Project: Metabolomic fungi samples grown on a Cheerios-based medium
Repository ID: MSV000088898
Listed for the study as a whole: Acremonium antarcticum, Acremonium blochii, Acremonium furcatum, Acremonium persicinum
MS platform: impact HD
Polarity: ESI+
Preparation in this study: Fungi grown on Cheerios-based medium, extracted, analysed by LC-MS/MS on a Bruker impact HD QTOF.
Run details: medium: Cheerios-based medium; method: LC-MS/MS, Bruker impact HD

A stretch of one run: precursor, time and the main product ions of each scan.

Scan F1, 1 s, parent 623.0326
287.948 [5%], 289.942 [5%], 331.952 [10%], 351.959 [9%], 371.968 [6%], 373.967 [5%], 393.968 [18%], 413.974 [18%], 415.975 [10%], 455.987 [18%], 475.992 [19%], 477.987 [42%], 540.006 [94%], 541.008 [16%], 558.015 [35%], 623.032 [100%]

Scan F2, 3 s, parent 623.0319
269.934 [5%], 287.946 [4%], 289.944 [6%], 329.956 [5%], 331.952 [11%], 351.960 [7%], 373.964 [6%], 393.969 [13%], 413.973 [12%], 415.971 [18%], 455.987 [14%], 457.983 [5%], 475.994 [17%], 477.991 [29%], 540.005 [90%], 541.005 [8%], 558.016 [25%], 623.031 [100%]

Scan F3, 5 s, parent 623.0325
289.942 [6%], 329.962 [4%], 331.953 [11%], 333.946 [5%], 351.962 [9%], 353.956 [7%], 393.970 [14%], 413.978 [14%], 415.975 [8%], 455.984 [17%], 475.994 [13%], 477.989 [32%], 540.006 [94%], 541.010 [11%], 558.017 [23%], 559.021 [5%], 602.023 [6%], 623.031 [100%]

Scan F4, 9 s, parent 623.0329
287.946 [6%], 289.941 [9%], 331.953 [9%], 351.956 [7%], 393.969 [23%], 395.966 [7%], 413.976 [10%], 415.974 [12%], 455.984 [12%], 457.987 [5%], 475.991 [19%], 477.988 [34%], 478.992 [6%], 540.005 [91%], 541.006 [10%], 558.013 [24%], 559.036 [5%], 623.031 [100%]

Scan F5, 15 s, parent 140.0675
62.990 [4%], 63.998 [22%], 65.995 [4%], 79.021 [100%], 80.024 [5%], 94.028 [5%], 95.009 [5%], 125.046 [34%]

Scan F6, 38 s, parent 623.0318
287.942 [4%], 289.939 [4%], 291.941 [6%], 292.928 [4%], 331.948 [9%], 351.960 [5%], 393.970 [20%], 411.980 [5%], 413.979 [11%], 415.971 [11%], 455.987 [15%], 475.991 [16%], 477.988 [28%], 479.004 [4%], 540.005 [81%], 541.008 [5%], 558.014 [27%], 623.030 [100%]

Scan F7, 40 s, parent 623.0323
245.934 [4%], 289.947 [6%], 331.951 [9%], 351.957 [4%], 352.946 [5%], 353.950 [6%], 393.970 [20%], 413.976 [13%], 415.978 [9%], 455.988 [15%], 457.988 [8%], 475.991 [21%], 477.989 [22%], 540.007 [90%], 541.009 [9%], 558.020 [29%], 559.011 [4%], 623.033 [100%]

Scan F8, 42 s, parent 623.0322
287.947 [4%], 289.941 [6%], 291.944 [3%], 331.951 [8%], 333.948 [4%], 351.962 [8%], 393.971 [19%], 413.974 [10%], 415.969 [7%], 455.986 [12%], 456.994 [3%], 475.995 [16%], 477.988 [25%], 540.005 [73%], 541.004 [6%], 558.017 [24%], 559.017 [4%], 623.033 [100%]

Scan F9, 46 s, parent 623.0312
269.943 [4%], 289.939 [5%], 329.954 [4%], 331.954 [9%], 333.950 [4%], 351.963 [5%], 393.970 [17%], 413.977 [10%], 415.970 [6%], 455.987 [12%], 457.980 [4%], 475.993 [12%], 477.991 [23%], 478.995 [4%], 540.005 [76%], 541.012 [11%], 558.014 [22%], 623.030 [100%]

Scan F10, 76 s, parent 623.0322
289.943 [6%], 291.936 [5%], 331.956 [7%], 351.958 [5%], 391.982 [6%], 393.972 [14%], 395.968 [6%], 413.975 [6%], 415.972 [13%], 455.985 [20%], 475.994 [27%], 477.988 [38%], 478.996 [5%], 540.005 [100%], 541.010 [10%], 558.015 [38%], 559.010 [5%], 623.033 [99%]

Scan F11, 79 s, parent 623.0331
267.939 [4%], 289.944 [5%], 291.934 [5%], 331.954 [11%], 351.962 [8%], 353.957 [5%], 393.968 [10%], 413.976 [13%], 415.973 [8%], 416.973 [6%], 455.985 [16%], 475.993 [19%], 477.990 [28%], 540.006 [82%], 541.005 [11%], 558.018 [25%], 623.033 [100%]

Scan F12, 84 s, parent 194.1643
79.056 [5%], 94.067 [7%], 105.032 [12%], 107.052 [5%], 111.091 [82%], 112.095 [5%], 118.061 [6%], 125.106 [73%], 126.115 [100%], 127.118 [5%], 136.036 [4%], 137.042 [5%], 138.066 [5%], 146.055 [8%], 149.059 [9%], 151.038 [4%], 194.166 [20%]

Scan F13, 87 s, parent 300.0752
135.011 [11%], 141.054 [100%], 142.057 [11%], 153.020 [15%], 163.036 [90%], 171.033 [8%], 178.039 [8%], 179.000 [8%], 181.049 [10%], 197.014 [6%], 215.021 [10%], 233.037 [8%], 249.083 [5%], 275.059 [9%], 293.071 [9%]

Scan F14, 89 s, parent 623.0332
247.931 [5%], 287.942 [6%], 289.939 [7%], 331.951 [7%], 351.957 [8%], 353.954 [5%], 393.972 [18%], 395.970 [6%], 413.976 [5%], 415.972 [13%], 455.986 [15%], 457.985 [6%], 475.995 [12%], 477.989 [35%], 540.006 [75%], 541.013 [6%], 558.016 [21%], 623.033 [100%]

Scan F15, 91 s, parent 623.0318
311.949 [4%], 331.952 [6%], 351.960 [7%], 393.971 [13%], 413.976 [13%], 415.967 [7%], 455.984 [10%], 457.985 [4%], 475.990 [10%], 477.986 [29%], 478.987 [5%], 540.006 [70%], 541.011 [10%], 558.014 [25%], 623.033 [100%]

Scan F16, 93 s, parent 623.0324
289.941 [5%], 291.942 [4%], 331.954 [9%], 351.959 [6%], 393.968 [18%], 411.977 [4%], 413.976 [12%], 415.970 [11%], 455.986 [19%], 457.985 [4%], 475.993 [19%], 476.997 [5%], 477.991 [29%], 540.005 [79%], 541.010 [12%], 558.012 [25%], 559.023 [4%], 623.032 [100%]

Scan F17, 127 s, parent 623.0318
125.991 [6%], 331.958 [8%], 349.967 [4%], 351.960 [7%], 373.961 [5%], 393.969 [19%], 395.965 [4%], 413.975 [11%], 415.971 [10%], 455.985 [19%], 457.978 [4%], 475.994 [19%], 477.989 [33%], 540.004 [83%], 541.012 [10%], 558.020 [22%], 559.010 [6%], 623.033 [100%]

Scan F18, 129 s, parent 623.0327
287.947 [4%], 289.944 [8%], 331.953 [8%], 351.957 [4%], 393.970 [12%], 413.974 [7%], 415.971 [9%], 455.985 [16%], 457.988 [5%], 475.992 [18%], 477.988 [31%], 540.004 [77%], 541.008 [11%], 558.016 [30%], 623.033 [100%]

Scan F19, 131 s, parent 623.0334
289.942 [4%], 331.952 [12%], 351.957 [7%], 352.943 [4%], 393.968 [19%], 395.966 [4%], 411.978 [4%], 413.973 [8%], 415.973 [6%], 455.988 [11%], 475.994 [16%], 477.987 [31%], 494.007 [5%], 540.003 [76%], 541.006 [9%], 558.019 [28%], 559.023 [4%], 623.033 [100%]

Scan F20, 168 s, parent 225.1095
120.081 [12%], 121.102 [4%], 123.081 [6%], 138.089 [5%], 149.094 [5%], 165.093 [4%], 166.085 [100%], 167.088 [11%], 179.068 [6%], 207.064 [8%]

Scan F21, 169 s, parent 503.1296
89.060 [10%], 146.023 [100%], 147.026 [17%], 159.062 [6%], 177.065 [65%], 216.121 [10%], 224.069 [7%], 225.109 [11%], 233.083 [7%], 239.134 [7%], 252.067 [33%], 277.098 [7%], 278.100 [8%], 279.082 [6%], 280.062 [32%], 293.137 [6%], 294.140 [8%], 295.116 [9%]

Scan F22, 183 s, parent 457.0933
226.086 [20%], 227.092 [8%], 241.109 [8%], 251.094 [20%], 252.100 [6%], 268.097 [6%], 269.105 [100%], 270.109 [21%], 375.067 [8%], 391.061 [32%], 392.064 [7%], 393.059 [21%], 403.062 [31%], 404.065 [7%], 405.059 [21%], 439.083 [51%], 440.087 [12%], 441.080 [34%]

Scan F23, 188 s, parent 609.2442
120.044 [13%], 132.044 [5%], 146.023 [69%], 147.026 [5%], 177.065 [100%], 178.068 [12%], 224.070 [7%], 226.086 [6%], 252.066 [15%], 280.060 [11%], 283.105 [5%], 295.151 [5%], 301.069 [9%], 311.103 [79%], 312.106 [16%], 337.117 [6%]

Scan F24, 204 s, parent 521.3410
130.064 [95%], 131.067 [11%], 198.127 [100%], 199.130 [13%]

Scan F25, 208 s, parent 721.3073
254.080 [100%], 255.083 [19%], 324.135 [8%], 363.141 [18%], 364.141 [5%], 381.154 [15%]

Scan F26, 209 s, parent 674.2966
127.074 [4%], 133.102 [4%], 139.039 [8%], 141.054 [5%], 145.085 [16%], 183.065 [20%], 221.119 [5%], 254.081 [100%], 255.085 [21%], 273.146 [5%], 359.184 [5%], 379.135 [12%], 381.154 [11%], 385.201 [9%]

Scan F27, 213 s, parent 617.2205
204.102 [35%], 215.017 [15%], 321.121 [39%], 322.125 [8%], 425.194 [100%], 426.197 [26%], 427.201 [5%]

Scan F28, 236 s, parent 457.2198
159.091 [7%], 177.051 [9%], 185.107 [8%], 197.108 [6%], 198.114 [7%], 220.070 [19%], 382.194 [4%], 385.202 [100%], 386.206 [28%], 387.209 [5%], 399.220 [6%], 457.221 [7%]

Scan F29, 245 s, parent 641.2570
147.117 [5%], 197.079 [19%], 203.141 [4%], 225.038 [35%], 296.140 [12%], 324.135 [24%], 325.140 [7%], 341.161 [12%], 439.209 [100%], 440.213 [23%], 641.259 [7%]

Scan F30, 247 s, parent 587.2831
155.069 [5%], 197.080 [15%], 325.141 [4%], 439.209 [100%], 440.214 [27%], 441.217 [6%], 587.282 [4%]

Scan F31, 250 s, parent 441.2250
159.081 [2%], 164.076 [1%], 165.055 [3%], 177.051 [2%], 197.079 [2%], 205.072 [11%], 206.079 [2%], 218.083 [2%], 220.069 [2%], 245.117 [3%], 255.122 [1%], 337.130 [2%], 338.139 [9%], 339.140 [4%], 409.202 [2%], 423.210 [3%], 439.202 [2%], 441.225 [100%]

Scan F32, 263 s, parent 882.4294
437.193 [10%], 438.197 [5%], 439.209 [27%], 440.214 [7%], 441.219 [12%], 444.228 [8%], 466.210 [100%], 467.214 [32%], 468.216 [6%]

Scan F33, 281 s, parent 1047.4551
215.015 [11%], 439.209 [100%], 440.212 [25%], 441.215 [4%], 631.236 [49%], 632.240 [16%], 1047.455 [15%]

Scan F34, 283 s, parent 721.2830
219.062 [13%], 220.070 [32%], 221.075 [5%], 287.053 [18%], 439.209 [51%], 440.212 [13%], 457.220 [100%], 458.223 [26%], 459.227 [4%]

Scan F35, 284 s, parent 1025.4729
121.101 [11%], 127.074 [15%], 149.096 [11%], 179.106 [13%], 197.080 [62%], 203.143 [35%], 221.116 [12%], 303.161 [12%], 381.205 [12%], 399.218 [16%], 439.209 [100%], 440.208 [24%], 457.220 [74%], 458.225 [27%], 475.264 [14%], 479.263 [12%], 481.236 [15%], 483.251 [12%]

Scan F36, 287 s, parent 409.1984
95.084 [8%], 123.081 [10%], 205.086 [6%], 218.055 [25%], 223.097 [6%], 237.112 [7%], 263.159 [6%], 267.098 [20%], 268.102 [6%], 282.121 [13%], 295.129 [16%], 309.148 [10%], 323.125 [17%], 324.125 [9%], 325.148 [11%], 338.149 [14%], 353.138 [15%], 409.200 [100%]

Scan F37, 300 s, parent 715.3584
123.041 [7%], 137.054 [6%], 179.104 [4%], 181.085 [9%], 197.078 [9%], 237.110 [7%], 303.119 [4%], 311.145 [6%], 313.164 [18%], 314.167 [5%], 315.194 [11%], 316.197 [5%], 319.225 [24%], 352.164 [5%], 423.214 [100%], 424.219 [28%], 425.217 [8%], 439.206 [9%]

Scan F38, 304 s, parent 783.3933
123.041 [10%], 197.081 [10%], 255.120 [10%], 314.342 [10%], 367.174 [38%], 369.188 [19%], 379.189 [29%], 380.188 [19%], 381.150 [11%], 381.192 [28%], 383.167 [21%], 383.208 [11%], 385.185 [29%], 387.211 [10%], 401.232 [39%], 439.209 [100%], 440.212 [30%], 783.391 [11%]

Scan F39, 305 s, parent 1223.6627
423.214 [100%], 424.217 [25%], 441.224 [12%]

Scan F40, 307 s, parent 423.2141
153.054 [22%], 164.043 [11%], 232.070 [24%], 244.107 [7%], 281.114 [13%], 295.134 [5%], 296.138 [13%], 297.143 [8%], 309.145 [14%], 323.159 [16%], 337.142 [40%], 338.145 [5%], 339.154 [9%], 351.154 [5%], 352.165 [16%], 367.152 [18%], 405.205 [7%], 423.215 [100%]

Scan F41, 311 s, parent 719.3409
127.075 [4%], 153.054 [5%], 155.070 [4%], 197.080 [18%], 203.143 [5%], 307.078 [6%], 313.141 [18%], 439.209 [100%], 440.215 [16%]

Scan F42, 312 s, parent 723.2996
307.078 [5%], 313.141 [20%], 439.210 [100%], 440.213 [29%], 441.217 [5%]

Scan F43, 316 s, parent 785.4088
369.189 [55%], 370.193 [10%], 439.210 [100%], 440.213 [26%], 441.216 [4%], 785.410 [9%]

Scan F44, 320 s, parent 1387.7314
289.141 [6%], 439.210 [100%], 440.213 [25%], 441.216 [4%], 705.362 [99%], 706.366 [42%], 707.369 [11%]

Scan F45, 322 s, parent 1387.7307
289.140 [7%], 439.209 [100%], 440.213 [28%], 441.214 [4%], 705.361 [86%], 706.363 [28%], 707.366 [8%], 887.570 [8%], 888.583 [4%]

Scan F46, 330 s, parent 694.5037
123.042 [12%], 137.056 [15%], 139.073 [8%], 179.106 [7%], 181.084 [10%], 197.081 [9%], 209.080 [12%], 235.137 [7%], 237.110 [9%], 307.153 [8%], 311.148 [10%], 323.146 [10%], 329.158 [7%], 343.187 [8%], 371.220 [27%], 372.222 [9%], 407.220 [100%], 408.224 [31%]

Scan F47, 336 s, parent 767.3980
351.178 [15%], 439.209 [100%], 440.213 [26%]

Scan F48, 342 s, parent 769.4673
111.080 [19%], 123.042 [18%], 137.059 [17%], 181.084 [29%], 195.100 [18%], 197.078 [17%], 221.117 [18%], 237.112 [15%], 255.119 [19%], 283.116 [16%], 355.283 [26%], 383.168 [17%], 385.184 [22%], 385.238 [100%], 386.240 [19%], 423.213 [25%], 439.213 [19%], 769.477 [21%]

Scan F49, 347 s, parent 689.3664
123.041 [13%], 137.057 [12%], 181.082 [12%], 183.062 [7%], 193.082 [8%], 195.098 [9%], 197.078 [23%], 209.077 [10%], 237.109 [7%], 249.110 [9%], 253.106 [8%], 255.122 [7%], 315.202 [6%], 329.156 [12%], 423.213 [100%], 424.216 [31%], 687.359 [7%], 689.367 [10%]

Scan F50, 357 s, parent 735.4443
319.222 [10%], 407.242 [7%], 439.209 [100%], 440.212 [31%], 441.216 [7%], 457.221 [25%], 458.222 [6%], 481.290 [10%], 735.445 [48%]

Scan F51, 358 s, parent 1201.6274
197.080 [4%], 369.188 [42%], 370.191 [6%], 439.209 [100%], 440.212 [20%], 785.406 [64%], 786.409 [31%], 787.421 [7%], 1201.623 [16%]

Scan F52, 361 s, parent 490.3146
123.040 [4%], 123.081 [4%], 137.057 [5%], 137.097 [3%], 153.090 [2%], 161.092 [4%], 165.053 [3%], 183.063 [2%], 209.077 [2%], 277.176 [3%], 431.348 [3%], 432.235 [3%], 433.239 [2%], 434.253 [9%], 487.360 [8%], 488.300 [21%], 488.368 [6%], 490.314 [100%]

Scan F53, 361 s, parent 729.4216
111.080 [22%], 123.039 [41%], 137.056 [48%], 138.063 [17%], 179.066 [19%], 181.081 [35%], 187.148 [44%], 195.099 [27%], 197.079 [100%], 209.076 [30%], 255.120 [28%], 267.119 [26%], 317.209 [51%], 329.157 [20%], 341.160 [25%], 355.175 [17%], 369.189 [17%], 439.210 [59%]

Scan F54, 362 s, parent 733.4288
317.209 [84%], 318.213 [17%], 439.209 [100%], 440.213 [26%], 441.217 [5%], 733.429 [59%]

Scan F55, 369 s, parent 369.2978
97.064 [100%], 107.085 [51%], 119.084 [62%], 121.100 [70%], 123.080 [56%], 125.057 [47%], 133.099 [53%], 135.115 [93%], 145.101 [48%], 157.100 [64%], 159.116 [93%], 173.133 [58%], 179.106 [68%], 187.147 [65%], 209.080 [49%], 221.129 [46%], 237.109 [82%], 369.297 [76%]

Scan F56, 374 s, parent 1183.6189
351.178 [15%], 439.209 [100%], 440.213 [23%], 767.399 [28%], 768.403 [16%], 769.402 [5%], 1183.614 [8%]

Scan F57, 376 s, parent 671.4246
123.042 [4%], 151.072 [4%], 181.083 [3%], 209.079 [3%], 360.214 [55%], 361.217 [15%], 362.223 [3%], 407.240 [62%], 408.244 [14%], 671.424 [100%]

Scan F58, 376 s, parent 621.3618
123.041 [1%], 209.077 [1%], 251.125 [1%], 415.971 [1%], 475.989 [1%], 477.987 [1%], 519.293 [4%], 520.298 [1%], 521.307 [6%], 522.312 [2%], 540.011 [2%], 558.017 [1%], 565.299 [3%], 566.304 [1%], 618.364 [1%], 619.361 [1%], 619.443 [1%], 621.362 [100%]

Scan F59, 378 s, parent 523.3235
225.077 [4%], 465.246 [11%], 467.261 [7%], 521.310 [80%], 523.325 [100%]

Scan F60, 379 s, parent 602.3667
123.041 [1%], 181.083 [1%], 197.079 [1%], 209.078 [1%], 251.108 [1%], 279.104 [1%], 329.160 [1%], 353.177 [1%], 428.242 [1%], 472.230 [1%], 490.242 [1%], 502.314 [1%], 528.290 [1%], 543.377 [1%], 546.303 [12%], 547.307 [4%], 548.316 [3%], 602.367 [100%]

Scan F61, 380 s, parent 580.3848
123.041 [10%], 179.034 [16%], 206.080 [9%], 223.143 [9%], 228.103 [8%], 230.117 [100%], 231.121 [15%], 232.132 [9%], 274.107 [17%], 276.122 [43%], 277.127 [10%], 302.102 [25%], 320.114 [9%], 322.132 [9%], 325.213 [7%], 332.188 [10%], 409.269 [10%], 521.397 [10%]

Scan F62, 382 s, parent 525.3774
109.102 [5%], 123.041 [14%], 137.057 [6%], 177.089 [5%], 179.108 [5%], 181.084 [7%], 193.082 [5%], 195.097 [4%], 209.078 [6%], 225.077 [4%], 251.124 [7%], 267.121 [6%], 281.139 [6%], 337.164 [4%], 522.313 [5%], 522.599 [9%], 523.325 [19%], 525.376 [100%]

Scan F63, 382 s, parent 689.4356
123.041 [37%], 137.056 [51%], 195.101 [35%], 197.078 [23%], 221.116 [23%], 223.098 [24%], 253.104 [27%], 255.121 [30%], 329.157 [33%], 341.157 [22%], 351.174 [25%], 369.189 [21%], 381.181 [21%], 383.204 [21%], 385.181 [22%], 686.447 [24%], 687.483 [21%], 689.438 [100%]

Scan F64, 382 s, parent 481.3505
123.041 [21%], 177.089 [10%], 181.084 [10%], 182.104 [7%], 209.078 [10%], 211.077 [17%], 212.079 [12%], 228.108 [9%], 237.110 [11%], 251.124 [9%], 253.141 [6%], 255.102 [12%], 256.106 [21%], 281.138 [7%], 293.136 [9%], 295.152 [9%], 479.342 [6%], 481.350 [100%]

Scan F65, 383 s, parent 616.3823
123.041 [1%], 137.058 [1%], 197.077 [1%], 209.080 [1%], 246.151 [1%], 255.122 [1%], 311.146 [1%], 313.160 [1%], 329.155 [1%], 345.169 [1%], 486.245 [1%], 504.252 [1%], 560.319 [8%], 561.322 [3%], 562.335 [5%], 563.335 [1%], 613.320 [1%], 616.382 [100%]

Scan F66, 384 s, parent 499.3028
123.040 [100%], 137.057 [91%], 177.088 [41%], 179.067 [47%], 179.107 [39%], 181.082 [96%], 183.061 [50%], 193.083 [39%], 195.097 [73%], 209.080 [41%], 223.095 [52%], 235.128 [39%], 237.110 [42%], 251.126 [42%], 253.103 [39%], 255.119 [69%], 295.148 [41%], 499.295 [63%]

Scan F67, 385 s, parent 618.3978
123.041 [5%], 137.056 [6%], 177.088 [4%], 195.100 [6%], 313.163 [4%], 329.155 [5%], 369.170 [5%], 540.005 [8%], 558.011 [3%], 560.321 [10%], 561.329 [4%], 562.332 [8%], 563.337 [3%], 615.454 [5%], 616.383 [80%], 618.397 [100%]

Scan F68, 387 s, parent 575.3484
123.041 [8%], 137.055 [5%], 146.023 [100%], 177.065 [84%], 178.071 [6%], 181.084 [8%], 183.060 [6%], 197.076 [6%], 208.072 [6%], 236.070 [31%], 237.110 [5%], 255.121 [8%], 264.065 [32%], 329.157 [7%], 573.423 [10%], 573.442 [11%], 573.533 [11%], 575.356 [16%]

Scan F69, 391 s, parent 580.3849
202.122 [5%], 228.102 [5%], 246.112 [5%], 274.108 [4%], 302.174 [21%], 303.177 [4%], 304.189 [4%], 330.171 [15%], 348.181 [12%], 362.233 [14%], 376.250 [7%], 404.245 [26%], 405.246 [8%], 422.254 [4%], 478.316 [20%], 479.321 [7%], 524.324 [8%], 580.386 [100%]

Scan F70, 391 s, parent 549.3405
123.117 [5%], 161.059 [7%], 179.069 [12%], 183.065 [5%], 189.055 [5%], 197.080 [5%], 207.065 [20%], 225.076 [45%], 226.079 [5%], 281.138 [5%], 377.193 [13%], 433.253 [7%], 437.215 [12%], 489.319 [38%], 490.320 [11%], 491.328 [5%], 547.524 [6%], 549.341 [100%]

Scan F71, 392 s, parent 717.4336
123.042 [10%], 137.058 [7%], 181.084 [4%], 197.080 [6%], 209.077 [5%], 219.062 [4%], 220.069 [6%], 255.118 [7%], 329.157 [7%], 334.166 [5%], 421.203 [6%], 439.210 [100%], 440.213 [24%], 441.216 [5%], 658.425 [5%], 659.429 [4%], 715.444 [4%], 717.438 [19%]

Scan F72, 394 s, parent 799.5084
123.041 [2%], 137.057 [2%], 151.073 [2%], 181.083 [2%], 197.078 [2%], 219.121 [2%], 279.156 [14%], 280.159 [2%], 360.215 [3%], 407.240 [17%], 408.245 [2%], 488.299 [12%], 489.298 [2%], 663.410 [17%], 664.409 [5%], 665.414 [2%], 797.495 [2%], 799.509 [100%]

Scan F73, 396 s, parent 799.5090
123.041 [3%], 151.073 [5%], 181.084 [2%], 219.123 [4%], 279.156 [4%], 407.241 [48%], 408.243 [9%], 488.298 [41%], 489.302 [9%], 663.408 [11%], 664.413 [5%], 799.508 [100%]

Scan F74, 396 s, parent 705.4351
206.055 [4%], 425.194 [100%], 426.197 [24%], 703.500 [4%], 705.435 [19%]
